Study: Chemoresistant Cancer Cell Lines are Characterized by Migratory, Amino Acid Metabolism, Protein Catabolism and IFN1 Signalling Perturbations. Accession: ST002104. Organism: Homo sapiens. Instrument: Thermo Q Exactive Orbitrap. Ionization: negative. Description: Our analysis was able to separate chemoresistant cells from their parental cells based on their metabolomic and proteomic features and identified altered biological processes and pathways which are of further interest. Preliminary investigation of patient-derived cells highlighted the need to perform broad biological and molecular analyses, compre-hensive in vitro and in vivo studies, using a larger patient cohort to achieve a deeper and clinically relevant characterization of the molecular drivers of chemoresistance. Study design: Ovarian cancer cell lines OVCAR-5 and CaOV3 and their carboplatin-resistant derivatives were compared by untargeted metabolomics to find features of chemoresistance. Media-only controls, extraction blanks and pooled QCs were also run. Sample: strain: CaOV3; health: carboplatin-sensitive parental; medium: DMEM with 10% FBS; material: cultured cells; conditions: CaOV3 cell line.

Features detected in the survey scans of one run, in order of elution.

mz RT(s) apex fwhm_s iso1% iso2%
677.010 869 1.2e6 14 - -
267.009 869 1.1e6 16 - -
398.887 869 1.0e6 15 - -
387.972 869 9.5e5 15 - -
613.038 869 8.7e5 14 45 -
284.982 869 7.2e5 15 - -
288.966 869 6.7e5 15 - -
472.987 869 6.3e5 15 - -
529.056 869 6.3e5 13 - -
165.986 869 5.8e5 15 - -
554.007 869 5.7e5 14 - -
218.949 870 3.4e6 20 - -
127.001 870 2.3e6 20 - -
328.984 870 2.2e6 18 - -
343.062 870 1.9e6 14 - -
365.043 870 1.3e6 9 - -
261.059 870 1.2e6 11 - -
258.942 870 1.2e6 19 - -
739.011 870 9.5e5 15 - -
286.937 870 9.5e5 20 - -
85.029 870 9.0e5 21 - -
532.925 870 7.3e5 18 - -
346.950 870 5.5e5 7 - -
379.038 870 5.5e5 15 - -
223.020 871 2.9e6 20 - -
176.044 871 2.8e6 16 - -
334.125 871 2.0e6 14 - -
183.027 871 1.6e6 18 - -
127.051 871 1.4e6 15 - -
308.981 871 1.3e6 19 - -
99.006 871 1.2e6 18 - -
222.954 871 1.0e6 17 - -
509.047 871 8.3e5 10 - -
305.022 871 8.2e5 15 - -
291.069 871 8.1e5 18 - -
234.002 871 7.8e5 9 - -
95.014 871 7.3e5 20 - -
511.026 871 6.1e5 13 - -
142.012 871 6.1e5 27 - -
389.005 871 5.9e5 14 - -
356.107 871 5.8e5 11 - -
220.957 872 2.5e6 40 - -
369.002 872 1.6e6 18 - -
245.002 872 1.6e6 18 - -
655.029 872 1.3e6 13 - -
258.996 872 1.0e6 26 - -
439.059 872 9.3e5 15 - -
392.963 872 8.9e5 21 - -
427.044 872 8.6e5 14 - -
388.922 872 8.4e5 22 - -
244.918 872 8.3e5 17 - -
299.098 872 7.6e5 19 - -
225.061 872 7.3e5 21 - -
367.023 872 7.0e5 13 - -
208.921 872 6.1e5 32 - -
509.995 872 5.8e5 10 - -
200.973 872 5.7e5 13 - -
181.060 873 1.2e6 19 - -
425.064 873 1.1e6 12 - -
212.021 873 1.1e6 12 - -
157.036 874 2.2e6 16 - -
283.041 874 1.4e6 14 - -
104.954 874 1.3e6 18 - -
180.965 874 1.0e6 22 - -
125.024 874 8.6e5 25 - -
115.964 874 8.6e5 23 - -
460.823 874 8.1e5 35 - -
461.041 874 6.2e5 7 - -
458.825 875 2.4e6 29 - -
198.975 875 1.6e6 41 - -
304.939 875 1.2e6 24 - -
282.931 875 7.6e5 16 - -
168.965 876 1.1e6 41 - -
215.073 876 8.6e5 15 - -
240.986 876 8.4e5 22 - -
438.122 876 7.5e5 14 - -
350.882 876 7.3e5 23 - -
280.041 876 5.5e5 14 - -
273.995 876 5.5e5 17 - -
102.957 877 2.8e6 38 - -
288.887 877 2.7e6 29 - -
498.818 877 8.8e5 13 - -
362.895 877 8.7e5 46 - -
342.979 877 7.2e5 40 - -
364.023 877 6.2e5 6 - -
248.894 878 4.5e6 38 - -
118.969 878 2.7e6 44 - -
280.978 878 1.1e6 23 - -
116.035 878 1.1e6 21 - -
354.859 879 2.0e6 26 - -
330.880 879 1.3e6 26 - -
436.843 879 1.2e6 16 - -
222.036 879 6.0e5 8 - -
264.908 879 5.9e5 12 - -
392.854 879 2.5e6 28 - -
140.033 879 2.1e6 15 - -
288.070 879 1.5e6 15 - -
329.979 879 1.4e6 12 - -
435.943 879 1.3e6 14 - -
130.051 879 1.2e6 14 - -
391.953 879 1.0e6 11 - -
224.916 879 8.9e5 35 - -
245.997 880 4.9e6 14 - -
202.033 880 3.1e6 14 - -
285.989 880 2.8e6 13 - -
351.961 880 2.7e6 12 - -
258.059 880 2.0e6 17 - -
200.054 880 1.8e6 16 - -
224.015 880 1.7e6 14 - -
457.925 880 1.4e6 11 - -
220.918 880 1.3e6 27 - -
409.919 880 1.1e6 13 - -
448.943 880 8.8e5 22 - -
212.054 880 8.4e5 14 - -
387.938 880 6.4e5 14 - -
146.046 880 6.4e5 23 - -
320.034 880 6.3e5 10 - -
493.901 880 6.0e5 5 - -
306.853 881 3.6e6 47 - -
293.099 881 2.7e6 15 - -
343.948 881 1.2e6 13 - -
413.962 881 1.0e6 5 - -
271.937 881 6.2e5 18 - -
222.915 881 5.8e5 25 - -
180.025 882 3.6e6 14 - -
268.104 882 2.1e6 14 - -
414.861 882 9.5e5 27 - -
259.091 882 9.2e5 10 - -
154.027 882 8.7e5 15 - -
450.812 882 7.5e5 31 - -
281.974 882 7.0e5 11 - -
315.905 882 6.8e5 12 - -
390.836 882 6.7e5 19 - -
366.939 882 6.5e5 10 - -
382.005 882 5.7e5 9 - -
251.963 882 5.5e5 10 - -
158.043 883 4.1e6 15 - -
410.819 883 2.2e6 26 - -
128.032 883 2.1e6 13 - -
320.096 883 1.5e6 15 - -
412.817 883 1.5e6 24 - -
324.047 883 1.2e6 15 - -
233.968 883 1.1e6 13 - -
172.022 883 1.0e6 14 - -
199.988 883 9.6e5 12 - -
299.970 883 8.6e5 10 - -
416.140 883 8.0e5 16 - -
170.043 883 7.6e5 11 - -
114.954 883 7.5e5 54 - -
713.473 883 7.2e5 19 - -
494.802 883 7.1e5 25 - -
178.006 884 2.8e6 15 - -
344.848 884 2.5e6 28 - -
303.955 884 1.9e6 13 - -
237.984 884 1.7e6 14 - -
233.996 884 1.6e6 11 - -
212.015 884 1.1e6 9 - -
468.778 884 1.1e6 23 - -
255.950 884 1.1e6 15 - -
489.303 884 1.1e6 29 - -
339.932 884 1.0e6 13 - -
308.850 884 7.2e5 31 - -
341.929 884 5.7e5 14 - -
421.869 884 5.5e5 12 - -
487.304 885 2.7e6 20 - -
197.991 885 2.2e6 16 - -
145.999 885 2.1e6 13 - -
346.845 885 1.7e6 27 - -
242.879 885 1.1e6 31 - -
313.908 885 1.0e6 11 - -
185.991 885 9.5e5 11 - -
235.965 885 9.2e5 12 - -
253.914 885 9.2e5 13 - -
257.947 885 8.3e5 11 - -
255.912 885 7.8e5 12 - -
363.911 885 7.7e5 15 - -
194.004 885 7.7e5 15 - -
397.890 885 7.3e5 9 - -
214.049 885 7.0e5 23 - -
457.846 885 6.6e5 7 - -
296.033 885 6.5e5 17 - -
399.887 885 6.4e5 13 - -
274.051 885 5.7e5 18 - -
200.973 885 5.6e5 7 - -
294.036 886 1.7e6 24 - -
361.913 886 1.1e6 12 - -
147.996 886 8.7e5 11 - -
364.894 886 7.7e5 20 - -
215.068 887 2.1e6 8 - -
214.992 887 1.8e6 4 - -
477.986 887 6.0e5 15 - -
350.022 887 5.8e5 15 - -
351.995 888 8.7e5 23 - -
434.022 888 8.2e5 13 - -
180.952 888 7.0e5 14 - -
350.040 889 3.5e6 15 - -
407.999 889 2.0e6 13 - -
182.058 889 1.3e6 15 - -
251.917 889 1.0e6 12 - -
429.981 889 9.7e5 7 - -
